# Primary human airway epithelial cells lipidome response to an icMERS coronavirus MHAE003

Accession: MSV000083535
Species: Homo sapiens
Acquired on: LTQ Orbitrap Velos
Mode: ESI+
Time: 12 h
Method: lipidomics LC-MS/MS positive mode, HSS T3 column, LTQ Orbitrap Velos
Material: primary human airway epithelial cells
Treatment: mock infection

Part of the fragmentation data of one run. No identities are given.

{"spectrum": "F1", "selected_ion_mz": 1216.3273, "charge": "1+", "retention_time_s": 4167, "mz_array": [106.0392,207.8522,210.9050,328.3586,356.3902,415.4430,503.7193,536.1417,580.6390,613.5005,632.0273,636.6990,650.8246,739.7646,904.3942,1014.6550,1018.5428,1054.0170], "intensity_array": [47,46,44,90,84,46,48,46,643,142,52,999,45,49,52,55,49,46]}

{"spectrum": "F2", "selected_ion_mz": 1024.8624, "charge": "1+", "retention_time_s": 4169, "mz_array": [464.5359,465.2226,543.7687,561.7214,562.3749,589.7987,686.8483,714.7837,784.8582,1007.2209], "intensity_array": [705,48,63,999,60,48,375,167,164,150]}

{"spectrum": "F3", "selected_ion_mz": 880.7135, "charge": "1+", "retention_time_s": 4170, "mz_array": [523.7534,581.8563,597.7832,598.7567,599.7142,600.7111,611.7235,767.8905,769.0940,795.9125,820.9044,824.0532,825.0753,836.1503,845.9945,862.1869,863.1207,864.0178], "intensity_array": [84,64,220,171,523,373,75,58,74,62,82,118,131,72,71,523,999,123]}

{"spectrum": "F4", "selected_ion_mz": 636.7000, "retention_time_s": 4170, "mz_array": [520.8345,575.7917,606.8984,617.8949,618.8802,619.8330], "intensity_array": [92,123,93,102,999,187]}

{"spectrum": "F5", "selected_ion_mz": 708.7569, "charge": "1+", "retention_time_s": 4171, "mz_array": [384.6907,623.9784,624.8799,646.0509,647.2579,647.9559,648.9156,653.1229,653.7788,656.0305,662.9672,664.0000,671.9866,673.0179,673.9600,689.9233,690.9498,691.9365], "intensity_array": [59,198,53,66,65,140,70,109,389,145,176,84,64,150,999,352,850,738]}

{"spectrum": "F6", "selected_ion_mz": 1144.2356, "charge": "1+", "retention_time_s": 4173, "mz_array": [552.8889,557.6395,564.9031,577.9440,578.9390,580.8929,581.9080,582.7463,583.7751,592.9483,878.2158,892.0017,953.1660,984.4474,996.1962,1084.6952,1109.5187,1126.5692], "intensity_array": [129,121,999,120,203,778,103,129,205,102,103,165,118,123,118,192,106,360]}

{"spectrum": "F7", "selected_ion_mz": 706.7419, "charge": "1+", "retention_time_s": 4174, "mz_array": [622.9580,653.8563,671.0127,671.9141,687.9977,688.9856,689.9155], "intensity_array": [47,130,41,999,87,253,358]}

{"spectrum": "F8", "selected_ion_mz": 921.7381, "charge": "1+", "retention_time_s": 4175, "mz_array": [552.7889,575.6623,576.7946,580.9269,597.7565,599.9120,600.8585,601.8567,602.7045,622.7101,624.9041,650.7699,861.9976,863.1235,887.1326,903.0610,904.2343,905.0653], "intensity_array": [350,223,451,944,110,162,319,222,290,180,149,107,178,147,127,340,964,999]}

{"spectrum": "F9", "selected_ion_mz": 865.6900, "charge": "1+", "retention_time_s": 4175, "mz_array": [95.0855,109.1008,196.0722,197.0804,198.0836,199.0862,865.6956], "intensity_array": [32,44,53,734,207,31,999]}

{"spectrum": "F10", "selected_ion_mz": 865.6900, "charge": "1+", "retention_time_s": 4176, "mz_array": [197.1504,198.1089,654.6232,655.8025,667.9036,668.8629,669.9579,681.9812,715.8202,741.8665,782.8992,783.8588,806.9160,809.8853,833.9031,835.0065,847.1959,848.0529], "intensity_array": [999,376,181,185,153,321,204,153,210,145,151,317,146,388,616,192,154,542]}

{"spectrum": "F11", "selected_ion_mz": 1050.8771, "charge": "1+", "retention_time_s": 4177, "mz_array": [464.5043,569.7072,587.7251,712.8203,740.8429,784.8035,1033.1923], "intensity_array": [608,56,999,295,138,137,104]}

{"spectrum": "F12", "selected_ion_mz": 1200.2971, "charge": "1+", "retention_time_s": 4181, "mz_array": [580.9271,594.9365,595.8728,596.8258,597.7850,612.7288,613.8275,620.8883,621.8279,622.7754,625.6786,639.7719,641.9562,1102.4489,1140.4672,1142.4437,1143.1619,1182.4644], "intensity_array": [580,142,89,235,329,171,456,999,66,73,70,214,64,85,188,87,63,214]}

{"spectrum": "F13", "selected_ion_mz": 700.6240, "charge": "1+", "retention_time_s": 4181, "mz_array": [364.4136,580.9057,581.8689,582.8421,583.8440,681.9642,683.0212,683.8222], "intensity_array": [56,52,337,999,381,150,354,991]}

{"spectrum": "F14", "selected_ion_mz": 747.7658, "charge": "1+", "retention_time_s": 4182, "mz_array": [184.1663,553.8882,606.7258,687.9443,691.8396,701.0046,702.9901,712.0098,719.8950,729.1228,729.9824,730.9368], "intensity_array": [112,55,284,42,68,45,49,105,57,149,999,182]}

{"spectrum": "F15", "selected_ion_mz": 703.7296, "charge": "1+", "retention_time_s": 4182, "mz_array": [184.1188,364.3960,365.4417,643.8796,645.8748,647.8057,662.0035,667.9288,671.8757,684.9652,685.9374,686.8955], "intensity_array": [56,110,112,55,85,165,47,141,51,196,999,150]}

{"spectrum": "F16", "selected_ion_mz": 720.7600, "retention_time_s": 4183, "mz_array": [184.1103,283.2907,325.2494,339.4096,579.7709,662.8984,663.9413,664.8832,667.9479,685.0038,686.0062,688.9016,702.0264,703.0365,703.9199], "intensity_array": [43,53,43,64,55,61,74,71,54,58,367,62,174,735,999]}

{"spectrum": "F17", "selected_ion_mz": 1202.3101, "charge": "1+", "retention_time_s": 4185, "mz_array": [429.2976,580.7960,621.8915,622.8665,641.8195,650.8453,678.9128,1170.4395], "intensity_array": [75,431,68,999,145,95,48,43]}

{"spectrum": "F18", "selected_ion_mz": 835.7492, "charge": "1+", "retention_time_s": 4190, "mz_array": [457.2809,471.3023,485.3176,499.3315,513.3483,527.3613,541.3752,555.4010,569.4164,578.6210,597.4437,611.4578,667.5196,723.5820,779.6440,816.8939], "intensity_array": [46,45,80,63,65,97,94,61,70,51,51,55,90,999,949,65]}

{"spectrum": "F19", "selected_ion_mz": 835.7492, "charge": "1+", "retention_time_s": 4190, "mz_array": [723.8252,779.9100,817.1924,818.1121], "intensity_array": [94,999,56,76]}

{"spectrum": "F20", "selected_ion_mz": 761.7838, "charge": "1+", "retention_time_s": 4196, "mz_array": [124.9996,184.0729,185.0764,705.6559], "intensity_array": [61,999,129,57]}

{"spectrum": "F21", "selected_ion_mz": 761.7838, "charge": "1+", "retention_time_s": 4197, "mz_array": [184.1060,185.1317,701.8820,703.8998,704.8990,705.8933,717.1221,725.8984,727.0466,734.1206,743.3748,744.0151,745.0071], "intensity_array": [563,78,61,56,175,554,41,127,84,44,367,999,151]}

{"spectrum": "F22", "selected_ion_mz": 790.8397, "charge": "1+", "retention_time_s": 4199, "mz_array": [605.7616,734.9532,772.1478,773.0709,773.9856], "intensity_array": [999,65,194,481,147]}

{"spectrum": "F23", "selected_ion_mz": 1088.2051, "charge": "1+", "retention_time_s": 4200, "mz_array": [484.5671,501.5794,512.6691,526.6801,527.6779,562.8048,749.9525,1000.3599,1012.3009,1028.4164,1029.4298,1030.2808,1032.1865,1052.4913,1056.3511,1058.1718,1070.2773,1071.2477], "intensity_array": [219,232,150,103,242,110,199,114,160,307,97,168,122,205,123,194,999,283]}

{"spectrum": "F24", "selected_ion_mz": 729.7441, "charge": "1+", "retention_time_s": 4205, "mz_array": [390.4716,391.4417,491.6767,519.7925,533.7715,547.7510,561.7856,575.7503,589.9102,603.8060,617.8466,631.9276,645.8511,671.9376,673.8909,694.0752,711.0894,711.9877], "intensity_array": [68,67,72,92,88,82,82,74,75,85,57,55,89,75,82,99,139,999]}

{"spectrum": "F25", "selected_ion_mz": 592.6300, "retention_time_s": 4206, "mz_array": [270.3972,298.4715,310.4880,326.5067,338.5389,354.5464,364.5496,382.5879,574.8595], "intensity_array": [476,542,200,666,456,999,357,974,580]}

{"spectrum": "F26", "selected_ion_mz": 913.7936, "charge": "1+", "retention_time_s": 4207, "mz_array": [657.8679,840.1848,853.1788,854.1587,855.2601,856.1002,857.0566,857.9691,866.9490,868.0585,871.5856,877.4038,878.2659,882.0732,895.1824,896.1656,897.1398], "intensity_array": [45,46,88,93,67,149,54,190,60,80,44,41,123,72,435,999,151]}

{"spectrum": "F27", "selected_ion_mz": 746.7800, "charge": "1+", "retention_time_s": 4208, "mz_array": [184.1315,552.7906,604.8320,605.7238,687.0027,688.8872,690.9886,711.0419,712.0809,714.9727,728.9489,729.9561], "intensity_array": [126,59,48,336,68,61,92,82,61,41,999,304]}

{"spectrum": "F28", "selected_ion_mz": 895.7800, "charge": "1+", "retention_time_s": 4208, "mz_array": [517.6190,580.9663,581.8328,582.8824,595.0394,601.8251,606.6771,614.8344,631.7400,797.1173,837.1012,838.1138,839.0977,840.1711,861.1227,877.2496,878.1523,879.0547], "intensity_array": [89,65,186,177,92,61,122,81,89,88,138,143,89,96,84,244,999,187]}

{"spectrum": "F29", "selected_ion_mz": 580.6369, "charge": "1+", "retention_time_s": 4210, "mz_array": [562.8653,563.8631], "intensity_array": [999,543]}

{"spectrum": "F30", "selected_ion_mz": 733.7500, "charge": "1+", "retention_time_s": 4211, "mz_array": [156.1642,184.1805,425.4744,481.6669,578.8461,619.9282,620.9537,673.9105,674.8597,675.9240,676.8542,677.8578,686.9827,696.9952,698.0286,714.9851,716.0229,717.0325], "intensity_array": [108,209,53,54,65,82,149,68,47,83,99,584,132,111,169,706,999,186]}

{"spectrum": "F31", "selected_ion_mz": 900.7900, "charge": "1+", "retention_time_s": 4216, "mz_array": [599.7340,600.7089,601.7172,602.7249,603.7148,866.0227,882.4202,883.1168,884.0243], "intensity_array": [90,235,328,377,324,65,58,360,999]}

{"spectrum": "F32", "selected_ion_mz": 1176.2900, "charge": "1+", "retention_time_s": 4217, "mz_array": [580.6378,581.6406,582.6440,594.6530,595.6564,596.6592], "intensity_array": [454,984,464,505,999,513]}

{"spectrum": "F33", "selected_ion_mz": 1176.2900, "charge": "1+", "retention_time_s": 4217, "mz_array": [580.8777,581.8660,582.8563,594.8891,595.8915,596.8799], "intensity_array": [482,916,471,504,999,516]}

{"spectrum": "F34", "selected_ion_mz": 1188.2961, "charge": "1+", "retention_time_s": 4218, "mz_array": [580.6378,581.6415,594.6534,607.6572,608.6682], "intensity_array": [990,42,489,52,999]}

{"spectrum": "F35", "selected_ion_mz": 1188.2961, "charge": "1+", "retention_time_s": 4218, "mz_array": [580.8475,581.8345,594.8730,607.9276,608.8721,609.5931], "intensity_array": [978,77,408,62,999,59]}

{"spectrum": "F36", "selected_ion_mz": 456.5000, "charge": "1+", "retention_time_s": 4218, "mz_array": [300.3253,301.3287,302.3320,340.3876], "intensity_array": [267,999,864,46]}

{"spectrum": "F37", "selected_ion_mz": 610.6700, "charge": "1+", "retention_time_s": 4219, "mz_array": [352.7239,353.7350,592.1082], "intensity_array": [101,144,999]}

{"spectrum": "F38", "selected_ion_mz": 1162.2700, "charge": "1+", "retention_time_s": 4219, "mz_array": [552.6057,553.6085,554.6119,580.6377,581.6408,582.6439,608.6689,609.6719,610.6747], "intensity_array": [119,207,80,548,999,516,107,239,101]}

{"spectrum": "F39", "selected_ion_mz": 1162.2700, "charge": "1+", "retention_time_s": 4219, "mz_array": [552.8160,553.8266,554.8134,580.8813,581.8628,582.8635,608.8824,609.9004,610.9126], "intensity_array": [114,223,108,499,999,496,130,288,155]}

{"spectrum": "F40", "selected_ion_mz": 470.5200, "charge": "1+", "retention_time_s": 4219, "mz_array": [338.3770,339.3808,340.3852,341.3964,342.3992,356.3880,357.3913,358.3944], "intensity_array": [245,794,348,370,148,285,999,433]}

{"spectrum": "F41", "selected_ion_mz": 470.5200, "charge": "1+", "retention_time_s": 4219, "mz_array": [359.1478,413.7150,425.6577], "intensity_array": [165,138,999]}

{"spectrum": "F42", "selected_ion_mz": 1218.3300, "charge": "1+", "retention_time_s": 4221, "mz_array": [608.6681,609.6718,610.6756], "intensity_array": [479,999,489]}

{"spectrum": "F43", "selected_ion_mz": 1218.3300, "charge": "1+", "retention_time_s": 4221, "mz_array": [608.9722,609.9453,610.8955], "intensity_array": [539,999,468]}

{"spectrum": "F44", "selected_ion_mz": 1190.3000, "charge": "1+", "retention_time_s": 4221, "mz_array": [580.6380,581.6409,582.6442,595.6576,608.6681,609.6722,610.6758], "intensity_array": [519,999,466,71,462,997,481]}

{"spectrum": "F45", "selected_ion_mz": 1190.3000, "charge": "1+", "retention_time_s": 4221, "mz_array": [580.8896,581.8835,582.8671,595.8989,608.9169,609.9086,610.9026], "intensity_array": [512,926,437,67,510,999,537]}

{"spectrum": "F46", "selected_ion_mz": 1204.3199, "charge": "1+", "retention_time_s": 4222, "mz_array": [594.6538,595.6573,596.6602,608.6688,609.6725,610.6763], "intensity_array": [513,999,485,485,983,499]}

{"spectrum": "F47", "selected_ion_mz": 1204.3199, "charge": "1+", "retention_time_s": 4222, "mz_array": [594.8634,595.8674,596.8608,608.8914,609.8813,610.8632], "intensity_array": [528,941,452,491,999,500]}

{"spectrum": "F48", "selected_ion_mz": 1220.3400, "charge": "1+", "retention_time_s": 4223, "mz_array": [608.6685,609.6716,610.6755,611.6786,612.6816], "intensity_array": [151,719,999,647,158]}

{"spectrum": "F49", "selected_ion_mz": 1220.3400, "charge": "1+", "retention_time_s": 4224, "mz_array": [608.9244,609.9250,610.9036,611.9017,612.8918], "intensity_array": [171,711,999,668,195]}

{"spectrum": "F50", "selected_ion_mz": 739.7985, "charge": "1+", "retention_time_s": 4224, "mz_array": [132.1380,608.6685,609.6729], "intensity_array": [170,186,999]}

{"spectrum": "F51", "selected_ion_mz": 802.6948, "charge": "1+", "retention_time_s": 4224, "mz_array": [536.7160,608.9061,609.8588,729.0544,743.0807,745.1631,746.0981,746.9409,757.1232,767.0828,771.1630,784.1140,785.0192,785.9138], "intensity_array": [42,999,41,46,58,51,103,460,88,64,47,68,753,82]}

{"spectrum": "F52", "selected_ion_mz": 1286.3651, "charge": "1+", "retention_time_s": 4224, "mz_array": [296.3308,300.3243,323.3297,352.3924,356.3887,590.6556,608.6679,678.7500], "intensity_array": [58,50,999,45,60,60,474,180]}

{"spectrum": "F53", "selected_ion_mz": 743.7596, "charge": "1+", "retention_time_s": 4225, "mz_array": [309.3354,421.6929,435.6776,477.7445,519.7808,561.8474,589.8214,610.9471,611.9429,612.9415,617.8700,659.8896,674.0242,686.0315,687.9897,698.1339,708.0172,725.9930], "intensity_array": [51,57,52,46,46,46,48,96,212,218,46,55,58,54,69,53,117,999]}

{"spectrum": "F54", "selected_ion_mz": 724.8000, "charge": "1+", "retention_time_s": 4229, "mz_array": [117.1383,173.0954,187.1105,201.1268,202.1302,219.1371,669.5344], "intensity_array": [999,134,43,836,275,80,80]}

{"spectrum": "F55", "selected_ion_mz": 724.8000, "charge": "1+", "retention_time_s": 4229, "mz_array": [181.1486,201.2585,486.7387,607.9854,649.7750,666.8135,669.8054,681.7529,683.0516,688.7468,689.7682,706.2520,707.1062,708.0675], "intensity_array": [58,993,84,330,53,62,513,60,53,54,291,127,999,606]}

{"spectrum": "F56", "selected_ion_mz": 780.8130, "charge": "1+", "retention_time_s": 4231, "mz_array": [391.6632,609.8312,655.9572,674.0853,692.8741,710.0494,716.0883,718.0725,720.9327,721.7456,724.8856,725.9517,728.1984,745.0764,746.0649,762.1927,763.0220,764.0931], "intensity_array": [63,64,116,64,63,68,173,126,83,112,247,137,116,71,393,212,999,383]}

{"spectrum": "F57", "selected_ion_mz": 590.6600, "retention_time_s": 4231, "mz_array": [589.5640,589.6514,590.3854,590.4285,590.4690,590.6591,590.8188,590.8651,590.9015,590.9885], "intensity_array": [9,102,5,6,7,999,6,5,7,6]}

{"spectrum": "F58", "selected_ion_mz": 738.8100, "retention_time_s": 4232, "mz_array": [414.9823,444.1709,454.4596,458.5503,528.7817,573.9760,597.7822,606.8634,607.9167,614.8140,648.9253,676.0587,685.9760,689.8948,704.7913,719.2700,721.0103,721.9648], "intensity_array": [119,329,78,122,106,84,285,143,999,302,85,218,97,129,115,288,664,164]}

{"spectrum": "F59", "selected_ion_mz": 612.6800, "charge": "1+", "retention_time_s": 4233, "mz_array": [591.9983,594.0030,594.8892], "intensity_array": [51,999,81]}

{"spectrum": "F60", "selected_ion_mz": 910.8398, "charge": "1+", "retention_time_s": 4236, "mz_array": [577.6726,587.6948,589.6892,591.7117,601.7698,611.7492,615.7366,625.8185,637.8108,639.7556,641.8020,651.7417,853.0417,863.9443,876.0250,892.1871,893.1621,894.0236], "intensity_array": [309,121,323,185,145,389,70,89,320,57,113,214,56,70,999,280,409,642]}
